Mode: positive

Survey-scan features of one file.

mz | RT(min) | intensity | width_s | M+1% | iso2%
171.992 | 9.62 | 9.1e0 | 4 | - | -
125.964 | 9.64 | 7.1e0 | 2 | - | -
101.509 | 9.64 | 5.1e0 | 8 | - | -
185.996 | 9.66 | 1.2e1 | 4 | - | -
101.072 | 9.66 | 6.1e0 | 6 | - | -
159.976 | 9.67 | 1.4e1 | 9 | - | -
128.957 | 9.69 | 4.4e1 | 10 | - | -
139.991 | 9.69 | 2.3e1 | 7 | - | -
154.996 | 9.71 | 2.6e1 | 7 | - | -
185.987 | 9.71 | 1.3e1 | 6 | - | -
101.968 | 9.71 | 5.1e0 | 4 | - | -
158.006 | 9.72 | 2.1e1 | 10 | - | -
102.095 | 9.73 | 1.3e1 | 8 | - | -
274.857 | 9.73 | 7.1e0 | 4 | - | -
243.886 | 9.74 | 5.1e0 | 6 | - | -
155.003 | 9.76 | 3.0e1 | 7 | - | -
201.007 | 9.76 | 1.8e1 | 5 | - | -
102.091 | 9.77 | 1.7e1 | 8 | - | -
143.963 | 9.78 | 2.2e1 | 5 | - | -
159.971 | 9.79 | 1.3e1 | 10 | - | -
110.521 | 9.79 | 8.1e0 | 7 | - | -
241.884 | 9.80 | 2.8e1 | 5 | - | -
111.985 | 9.80 | 1.8e1 | 11 | - | -
112.957 | 9.80 | 1.4e1 | 9 | - | -
117.958 | 9.80 | 1.4e1 | 4 | - | -
154.998 | 9.81 | 2.8e1 | 4 | - | -
101.079 | 9.81 | 5.1e0 | 6 | - | -
100.510 | 9.82 | 2.8e1 | 23 | - | -
144.985 | 9.83 | 5.7e0 | 7 | - | -
114.972 | 9.84 | 1.2e1 | 5 | - | -
182.982 | 9.85 | 2.8e1 | 8 | - | -
140.995 | 9.85 | 9.1e0 | 5 | - | -
158.003 | 9.86 | 1.8e1 | 3 | - | -
102.128 | 9.87 | 5.1e0 | 4 | - | -
113.019 | 9.88 | 1.1e1 | 7 | - | -
117.963 | 9.88 | 1.0e1 | 3 | - | -
156.968 | 9.88 | 7.1e0 | 5 | - | -
115.965 | 9.89 | 1.9e1 | 10 | - | -
183.085 | 9.89 | 2.4e1 | 6 | - | -
201.014 | 9.89 | 2.0e1 | 9 | - | -
140.960 | 9.89 | 9.1e0 | 8 | - | -
141.001 | 9.90 | 1.3e1 | 5 | - | -
241.889 | 9.91 | 1.9e1 | 3 | - | -
101.066 | 9.91 | 5.1e0 | 3 | - | -
102.134 | 9.94 | 5.1e0 | 4 | - | -
243.896 | 9.94 | 9.1e0 | 14 | - | -
101.067 | 9.95 | 1.2e1 | 2 | - | -
128.955 | 9.97 | 3.9e1 | 19 | - | -
110.022 | 9.97 | 3.1e1 | 4 | - | -
115.969 | 9.97 | 2.4e1 | 22 | - | -
139.992 | 9.99 | 2.7e1 | 15 | - | -
140.996 | 9.99 | 1.4e1 | 6 | - | -
112.519 | 9.99 | 1.4e1 | 7 | - | -
159.973 | 9.99 | 1.2e1 | 3 | - | -
114.020 | 10.00 | 5.1e0 | 7 | - | -
303.893 | 10.00 | 1.0e1 | 10 | - | -
110.979 | 10.01 | 5.1e0 | 5 | - | -
155.002 | 10.02 | 3.0e1 | 4 | - | -
182.984 | 10.02 | 2.8e1 | 13 | - | -
241.895 | 10.03 | 1.9e1 | 7 | - | -
415.224 | 10.03 | 1.5e1 | 4 | - | -
102.096 | 10.03 | 9.4e0 | 5 | - | -
446.272 | 10.04 | 1.5e1 | 4 | - | -
112.961 | 10.04 | 1.2e1 | 5 | - | -
113.020 | 10.04 | 1.2e1 | 7 | - | -
184.987 | 10.05 | 1.3e1 | 6 | - | -
155.995 | 10.05 | 6.1e0 | 5 | - | -
171.158 | 10.06 | 7.1e0 | 3 | - | -
117.938 | 10.06 | 5.1e0 | 6 | - | -
128.956 | 10.08 | 3.4e1 | 4 | - | -
159.975 | 10.08 | 1.1e1 | 7 | - | -
140.997 | 10.09 | 1.4e1 | 13 | - | -
101.074 | 10.11 | 1.1e1 | 3 | - | -
169.979 | 10.11 | 1.0e1 | 5 | - | -
201.013 | 10.11 | 2.3e1 | 5 | - | -
110.520 | 10.11 | 6.1e0 | 6 | - | -
143.967 | 10.12 | 1.4e1 | 4 | - | -
158.005 | 10.13 | 1.9e1 | 5 | - | -
102.095 | 10.13 | 1.5e1 | 4 | - | -
100.012 | 10.13 | 1.1e1 | 8 | - | -
102.033 | 10.14 | 1.0e1 | 8 | - | -
128.958 | 10.15 | 3.0e1 | 4 | - | -
111.122 | 10.15 | 6.1e0 | 4 | - | -
155.003 | 10.16 | 2.3e1 | 3 | - | -
241.887 | 10.16 | 1.9e1 | 3 | - | -
201.013 | 10.16 | 1.4e1 | 3 | - | -
153.990 | 10.16 | 7.6e0 | 4 | - | -
182.989 | 10.18 | 2.2e1 | 5 | - | -
337.242 | 10.20 | 2.1e1 | 7 | - | -
113.016 | 10.20 | 1.3e1 | 16 | - | -
185.983 | 10.20 | 1.2e1 | 5 | - | -
145.962 | 10.20 | 9.9e0 | 5 | - | -
130.009 | 10.20 | 8.1e0 | 5 | - | -
101.013 | 10.21 | 7.1e0 | 2 | - | -
125.972 | 10.21 | 5.1e0 | 4 | - | -
346.302 | 10.22 | 4.3e1 | 7 | - | -
139.993 | 10.22 | 2.3e1 | 4 | - | -
261.230 | 10.22 | 1.5e1 | 3 | - | -
191.187 | 10.22 | 1.4e1 | 7 | - | -
154.997 | 10.22 | 3.4e1 | 4 | - | -
699.360 | 10.23 | 2.6e1 | 9 | - | -
135.116 | 10.23 | 1.3e1 | 4 | - | -
156.967 | 10.23 | 8.1e0 | 2 | - | -
730.293 | 10.24 | 4.4e1 | 10 | - | -
367.148 | 10.24 | 2.5e1 | 6 | - | -
731.310 | 10.24 | 2.2e1 | 5 | - | -
241.894 | 10.24 | 1.9e1 | 4 | - | -
498.327 | 10.24 | 1.8e1 | 4 | - | -
297.250 | 10.24 | 1.2e1 | 5 | - | -
110.520 | 10.24 | 8.1e0 | 5 | - | -
366.156 | 10.25 | 2.2e1 | 5 | - | -
347.315 | 10.25 | 9.1e0 | 4 | - | -
699.374 | 10.26 | 3.0e1 | 4 | - | -
114.971 | 10.26 | 1.2e1 | 5 | - | -
515.320 | 10.27 | 8.6e0 | 5 | - | -
149.957 | 10.27 | 7.1e0 | 5 | - | -
497.312 | 10.27 | 4.4e1 | 8 | - | -
158.009 | 10.27 | 2.0e1 | 4 | - | -
144.983 | 10.27 | 8.1e0 | 4 | - | -
102.136 | 10.27 | 5.1e0 | 5 | - | -
100.513 | 10.28 | 2.7e1 | 5 | - | -
112.964 | 10.29 | 1.4e1 | 5 | - | -
145.962 | 10.29 | 8.1e0 | 3 | - | -
182.982 | 10.31 | 2.8e1 | 5 | - | -
113.020 | 10.31 | 1.4e1 | 7 | - | -
111.979 | 10.31 | 1.4e1 | 4 | - | -
702.350 | 10.31 | 5.7e0 | 5 | - | -
111.919 | 10.31 | 5.1e0 | 4 | - | -
130.969 | 10.33 | 3.5e1 | 20 | - | -
731.291 | 10.33 | 2.2e1 | 9 | - | -
360.323 | 10.33 | 2.2e1 | 4 | - | -
381.270 | 10.33 | 1.7e1 | 6 | - | -
242.892 | 10.33 | 6.1e0 | 7 | - | -
390.332 | 10.33 | 2.1e1 | 8 | - | -
101.072 | 10.33 | 9.1e0 | 3 | - | -
117.960 | 10.34 | 1.3e1 | 5 | - | -
109.523 | 10.34 | 6.1e0 | 4 | - | -
145.958 | 10.35 | 1.0e1 | 5 | - | -
165.986 | 10.35 | 9.1e0 | 4 | - | -
282.923 | 10.35 | 5.8e0 | 6 | - | -
158.011 | 10.36 | 1.3e1 | 4 | - | -
361.313 | 10.36 | 6.1e0 | 5 | - | -
694.410 | 10.37 | 4.5e1 | 5 | - | -
367.152 | 10.37 | 2.8e1 | 5 | - | -
100.014 | 10.37 | 1.3e1 | 11 | - | -
171.999 | 10.37 | 8.1e0 | 6 | - | -
139.993 | 10.38 | 2.5e1 | 4 | - | -
335.270 | 10.38 | 2.2e1 | 7 | - | -
366.155 | 10.38 | 1.8e1 | 4 | - | -
659.379 | 10.38 | 4.3e1 | 6 | - | -
261.226 | 10.38 | 1.6e1 | 4 | - | -
114.974 | 10.38 | 9.6e0 | 5 | - | -
169.978 | 10.39 | 1.1e1 | 6 | - | -
112.517 | 10.40 | 1.9e1 | 13 | - | -
184.991 | 10.40 | 1.7e1 | 5 | - | -
102.013 | 10.40 | 1.1e1 | 4 | - | -
117.937 | 10.40 | 6.9e0 | 4 | - | -
492.286 | 10.41 | 1.5e1 | 6 | - | -
241.889 | 10.42 | 2.2e1 | 5 | - | -
111.984 | 10.42 | 1.4e1 | 3 | - | -
102.092 | 10.42 | 1.2e1 | 14 | - | -
101.511 | 10.42 | 7.1e0 | 9 | - | -
182.985 | 10.44 | 2.5e1 | 4 | - | -
138.971 | 10.44 | 6.1e0 | 6 | - | -
114.016 | 10.44 | 5.1e0 | 6 | - | -
376.321 | 10.45 | 5.2e0 | 5 | - | -
140.995 | 10.46 | 1.3e1 | 6 | - | -
515.318 | 10.46 | 1.1e1 | 4 | - | -
101.075 | 10.46 | 8.1e0 | 7 | - | -
185.987 | 10.47 | 1.3e1 | 6 | - | -
114.967 | 10.47 | 8.1e0 | 6 | - | -
224.002 | 10.49 | 5.1e0 | 4 | - | -
694.411 | 10.49 | 4.3e1 | 12 | - | -
143.960 | 10.49 | 2.2e1 | 3 | - | -
355.288 | 10.49 | 6.1e0 | 4 | - | -
186.961 | 10.50 | 3.6e1 | 15 | - | -
157.003 | 10.52 | 6.4e0 | 5 | - | -
102.130 | 10.53 | 7.1e0 | 6 | - | -
128.956 | 10.54 | 3.4e1 | 13 | - | -
182.981 | 10.54 | 2.5e1 | 4 | - | -
696.401 | 10.54 | 8.1e0 | 4 | - | -
699.365 | 10.54 | 2.6e1 | 4 | - | -
335.260 | 10.55 | 2.5e1 | 5 | - | -
111.980 | 10.55 | 1.4e1 | 4 | - | -
468.297 | 10.55 | 6.1e0 | 4 | - | -
126.973 | 10.56 | 5.1e0 | 4 | - | -
113.018 | 10.57 | 1.8e1 | 5 | - | -
140.951 | 10.57 | 7.1e0 | 3 | - | -
158.005 | 10.58 | 1.7e1 | 5 | - | -
130.968 | 10.59 | 2.9e1 | 3 | - | -
145.948 | 10.59 | 1.2e1 | 4 | - | -
184.995 | 10.60 | 1.8e1 | 5 | - | -
695.418 | 10.60 | 1.5e1 | 3 | - | -
117.960 | 10.60 | 8.1e0 | 5 | - | -
114.016 | 10.60 | 7.1e0 | 2 | - | -
110.523 | 10.60 | 7.1e0 | 6 | - | -
223.998 | 10.61 | 6.1e0 | 4 | - | -
452.250 | 10.62 | 1.0e1 | 5 | - | -
102.098 | 10.62 | 1.0e1 | 5 | - | -
700.363 | 10.62 | 9.1e0 | 5 | - | -
730.304 | 10.63 | 3.4e1 | 11 | - | -
112.956 | 10.63 | 8.8e0 | 4 | - | -
101.007 | 10.63 | 8.7e0 | 5 | - | -
153.990 | 10.63 | 7.1e0 | 7 | - | -
110.517 | 10.63 | 5.1e0 | 3 | - | -
186.965 | 10.64 | 3.9e1 | 4 | - | -
139.996 | 10.64 | 3.3e1 | 8 | - | -
730.288 | 10.65 | 2.9e1 | 6 | - | -
492.273 | 10.65 | 8.1e0 | 6 | - | -
139.991 | 10.65 | 3.0e1 | 5 | - | -
595.294 | 10.66 | 1.2e1 | 3 | - | -
733.298 | 10.66 | 6.1e0 | 7 | - | -
184.990 | 10.67 | 2.5e1 | 8 | - | -
163.994 | 10.68 | 6.1e0 | 3 | - | -
143.960 | 10.69 | 2.0e1 | 7 | - | -
141.000 | 10.69 | 1.0e1 | 3 | - | -
130.971 | 10.71 | 3.3e1 | 11 | - | -
144.979 | 10.71 | 9.5e0 | 6 | - | -
143.964 | 10.72 | 2.9e1 | 30 | - | -
182.981 | 10.72 | 2.6e1 | 4 | - | -
153.128 | 10.72 | 5.1e0 | 2 | - | -
172.010 | 10.73 | 7.1e0 | 2 | - | -
101.073 | 10.74 | 8.8e0 | 7 | - | -
114.022 | 10.74 | 5.1e0 | 4 | - | -
101.507 | 10.75 | 7.1e0 | 9 | - | -
102.127 | 10.76 | 9.1e0 | 8 | - | -
112.103 | 10.76 | 5.1e0 | 4 | - | -
112.518 | 10.77 | 1.6e1 | 9 | - | -
102.094 | 10.77 | 7.1e0 | 5 | - | -
101.966 | 10.77 | 5.1e0 | 2 | - | -
128.954 | 10.78 | 3.4e1 | 18 | - | -
101.013 | 10.78 | 1.0e1 | 5 | - | -
114.015 | 10.78 | 9.1e0 | 3 | - | -
115.969 | 10.79 | 2.2e1 | 5 | - | -
112.964 | 10.79 | 1.1e1 | 8 | - | -
492.271 | 10.79 | 1.1e1 | 4 | - | -
139.990 | 10.80 | 2.9e1 | 6 | - | -
147.969 | 10.81 | 6.1e0 | 5 | - | -
144.990 | 10.82 | 9.1e0 | 4 | - | -
100.014 | 10.82 | 8.0e0 | 6 | - | -
165.985 | 10.82 | 7.3e0 | 6 | - | -
241.894 | 10.83 | 2.0e1 | 4 | - | -
159.967 | 10.83 | 7.1e0 | 4 | - | -
184.994 | 10.84 | 2.1e1 | 10 | - | -
140.997 | 10.85 | 1.6e1 | 12 | - | -
101.507 | 10.85 | 7.1e0 | 7 | - | -
112.091 | 10.85 | 7.1e0 | 4 | - | -
128.958 | 10.86 | 3.2e1 | 4 | - | -
102.032 | 10.86 | 5.1e0 | 3 | - | -
112.964 | 10.87 | 1.1e1 | 8 | - | -
158.006 | 10.88 | 1.6e1 | 4 | - | -
117.961 | 10.89 | 1.0e1 | 4 | - | -
184.989 | 10.90 | 2.0e1 | 4 | - | -
102.092 | 10.90 | 1.6e1 | 6 | - | -
125.977 | 10.90 | 8.1e0 | 6 | - | -
330.145 | 10.90 | 6.1e0 | 4 | - | -
201.010 | 10.91 | 2.5e1 | 3 | - | -
114.020 | 10.93 | 8.7e0 | 3 | - | -
158.010 | 10.93 | 1.2e1 | 8 | - | -
139.992 | 10.94 | 3.7e1 | 8 | - | -
115.965 | 10.95 | 2.3e1 | 16 | - | -
128.955 | 10.96 | 3.0e1 | 7 | - | -
184.993 | 10.96 | 2.2e1 | 4 | - | -
112.522 | 10.96 | 1.5e1 | 8 | - | -
111.984 | 10.96 | 1.5e1 | 6 | - | -
144.988 | 10.96 | 5.1e0 | 5 | - | -
114.970 | 10.97 | 9.1e0 | 10 | - | -
278.225 | 10.98 | 3.2e1 | 6 | - | -
110.525 | 11.01 | 5.1e0 | 3 | - | -
115.969 | 11.03 | 2.4e1 | 11 | - | -
101.011 | 11.03 | 7.1e0 | 5 | - | -
130.970 | 11.04 | 2.9e1 | 8 | - | -
112.519 | 11.04 | 1.7e1 | 4 | - | -
102.128 | 11.04 | 5.1e0 | 6 | - | -
186.965 | 11.04 | 3.5e1 | 3 | - | -
139.993 | 11.05 | 3.1e1 | 4 | - | -
101.007 | 11.05 | 7.1e0 | 4 | - | -
145.928 | 11.06 | 8.6e0 | 4 | - | -
241.888 | 11.07 | 1.1e1 | 2 | - | -
110.020 | 11.08 | 4.4e1 | 161 | - | -
158.007 | 11.09 | 1.4e1 | 8 | - | -
159.968 | 11.09 | 7.1e0 | 4 | - | -
561.188 | 11.09 | 7.1e0 | 4 | - | -
334.249 | 11.10 | 3.8e1 | 3 | - | -
113.017 | 11.10 | 1.8e1 | 16 | - | -
101.508 | 11.12 | 8.1e0 | 8 | - | -
243.900 | 11.13 | 1.2e1 | 9 | - | -
291.192 | 11.13 | 7.6e0 | 3 | - | -
479.302 | 11.14 | 4.7e1 | 4 | 24 | -
139.992 | 11.14 | 3.5e1 | 8 | - | -
337.280 | 11.15 | 1.5e1 | 5 | - | -
101.075 | 11.15 | 7.1e0 | 4 | - | -
182.983 | 11.15 | 2.1e1 | 4 | - | -
334.256 | 11.18 | 3.9e1 | 7 | - | -
128.955 | 11.18 | 2.9e1 | 13 | - | -
527.252 | 11.18 | 2.2e1 | 7 | - | -
140.998 | 11.18 | 1.1e1 | 6 | - | -
487.257 | 11.19 | 3.2e1 | 10 | - | -
130.972 | 11.19 | 2.2e1 | 10 | - | -
452.258 | 11.19 | 1.7e1 | 5 | - | -
240.103 | 11.19 | 1.1e1 | 5 | - | -
130.007 | 11.20 | 1.1e1 | 9 | - | -
241.882 | 11.20 | 1.9e1 | 3 | - | -
559.191 | 11.21 | 1.5e1 | 6 | - | -
528.237 | 11.21 | 7.1e0 | 5 | - | -
165.991 | 11.22 | 2.0e1 | 4 | - | -
619.259 | 11.22 | 1.2e1 | 3 | - | -
169.977 | 11.22 | 1.0e1 | 8 | - | -
112.964 | 11.22 | 1.0e1 | 3 | - | -
102.092 | 11.22 | 1.0e1 | 4 | - | -
140.959 | 11.22 | 1.0e1 | 5 | - | -
488.260 | 11.24 | 1.5e1 | 12 | - | -
469.127 | 11.24 | 7.2e0 | 6 | - | -
110.524 | 11.24 | 7.1e0 | 2 | - | -
100.510 | 11.25 | 4.1e1 | 60 | - | -
580.310 | 11.25 | 1.4e1 | 4 | - | -
186.969 | 11.26 | 3.2e1 | 12 | - | -
153.982 | 11.26 | 1.0e1 | 7 | - | -
479.302 | 11.27 | 4.9e1 | 3 | - | -
114.017 | 11.27 | 6.1e0 | 3 | - | -
353.276 | 11.28 | 4.5e1 | 13 | - | -
155.001 | 11.28 | 2.7e1 | 7 | - | -
635.208 | 11.29 | 2.5e1 | 4 | - | -
145.962 | 11.29 | 1.5e1 | 6 | - | -
139.992 | 11.31 | 2.6e1 | 5 | - | -
140.995 | 11.31 | 2.0e1 | 8 | - | -
452.256 | 11.31 | 1.6e1 | 5 | - | -
568.243 | 11.31 | 7.1e0 | 4 | - | -
110.523 | 11.31 | 7.1e0 | 5 | - | -
102.506 | 11.31 | 7.1e0 | 3 | - | -
633.201 | 11.31 | 2.0e1 | 11 | - | -
101.509 | 11.31 | 1.0e1 | 12 | - | -
111.521 | 11.33 | 2.5e1 | 58 | - | -
482.321 | 11.33 | 7.1e0 | 5 | - | -
182.984 | 11.34 | 2.3e1 | 6 | - | -
102.035 | 11.34 | 7.1e0 | 3 | - | -
241.891 | 11.35 | 1.6e1 | 5 | - | -
112.092 | 11.35 | 5.1e0 | 3 | - | -
201.010 | 11.37 | 1.3e1 | 3 | - | -
159.965 | 11.37 | 1.1e1 | 3 | - | -
130.009 | 11.37 | 1.0e1 | 3 | - | -
635.211 | 11.38 | 2.3e1 | 6 | - | -
130.970 | 11.38 | 2.2e1 | 8 | - | -
113.018 | 11.38 | 2.1e1 | 6 | - | -
112.520 | 11.38 | 1.7e1 | 5 | - | -
128.953 | 11.39 | 2.6e1 | 7 | - | -
561.266 | 11.40 | 1.2e1 | 3 | - | -
596.323 | 11.41 | 1.1e1 | 5 | - | -
145.955 | 11.42 | 1.5e1 | 8 | - | -
158.008 | 11.42 | 1.2e1 | 5 | - | -
143.965 | 11.42 | 2.8e1 | 13 | - | -
100.014 | 11.42 | 1.7e1 | 16 | - | -
184.988 | 11.43 | 3.3e1 | 13 | - | -
102.130 | 11.43 | 9.1e0 | 3 | - | -
470.249 | 11.43 | 7.1e0 | 3 | - | -
469.239 | 11.44 | 3.0e1 | 6 | - | -
112.964 | 11.45 | 1.1e1 | 6 | - | -
333.248 | 11.46 | 3.4e1 | 10 | - | -
111.525 | 11.47 | 2.9e1 | 6 | - | -
489.279 | 11.47 | 1.9e1 | 3 | - | -
101.010 | 11.47 | 7.1e0 | 5 | - | -
110.525 | 11.47 | 5.6e0 | 4 | - | -
488.251 | 11.48 | 1.9e1 | 6 | - | -
505.260 | 11.48 | 1.2e1 | 5 | - | -
130.011 | 11.48 | 7.3e0 | 3 | - | -
140.997 | 11.48 | 1.6e1 | 6 | - | -
633.194 | 11.48 | 1.1e1 | 7 | - | -
479.301 | 11.49 | 4.3e1 | 6 | - | -
558.171 | 11.49 | 1.2e1 | 6 | - | -
559.178 | 11.50 | 8.1e0 | 5 | - | -
115.968 | 11.51 | 2.6e1 | 16 | - | -
470.244 | 11.51 | 8.6e0 | 3 | - | -
532.360 | 11.52 | 1.6e1 | 3 | - | -
111.981 | 11.52 | 1.2e1 | 13 | - | -
102.033 | 11.52 | 7.4e0 | 3 | - | -
522.358 | 11.53 | 3.8e1 | 4 | - | -
560.206 | 11.53 | 8.1e0 | 7 | - | -
333.253 | 11.53 | 3.0e1 | 7 | - | -
112.518 | 11.55 | 1.9e1 | 9 | - | -
112.960 | 11.55 | 1.2e1 | 3 | - | -
469.247 | 11.56 | 2.9e1 | 5 | - | -
155.000 | 11.56 | 2.4e1 | 7 | - | -
223.987 | 11.56 | 1.3e1 | 7 | - | -
186.969 | 11.57 | 2.7e1 | 3 | - | -
101.511 | 11.57 | 7.1e0 | 4 | - | -
149.936 | 11.57 | 5.1e0 | 6 | - | -
452.243 | 11.58 | 1.3e1 | 4 | - | -
185.995 | 11.58 | 8.1e0 | 4 | - | -
632.185 | 11.58 | 6.3e0 | 5 | - | -
353.274 | 11.59 | 4.9e1 | 6 | - | -
139.991 | 11.59 | 3.7e1 | 17 | - | -
471.254 | 11.59 | 7.9e0 | 3 | - | -
637.204 | 11.60 | 5.1e0 | 4 | - | -
100.014 | 11.61 | 1.5e1 | 12 | - | -
497.327 | 11.61 | 9.1e0 | 4 | - | -
100.961 | 11.61 | 6.1e0 | 7 | - | -
143.963 | 11.62 | 2.5e1 | 5 | - | -
102.093 | 11.62 | 1.2e1 | 5 | - | -
242.884 | 11.62 | 5.1e0 | 4 | - | -
112.523 | 11.63 | 1.3e1 | 3 | - | -
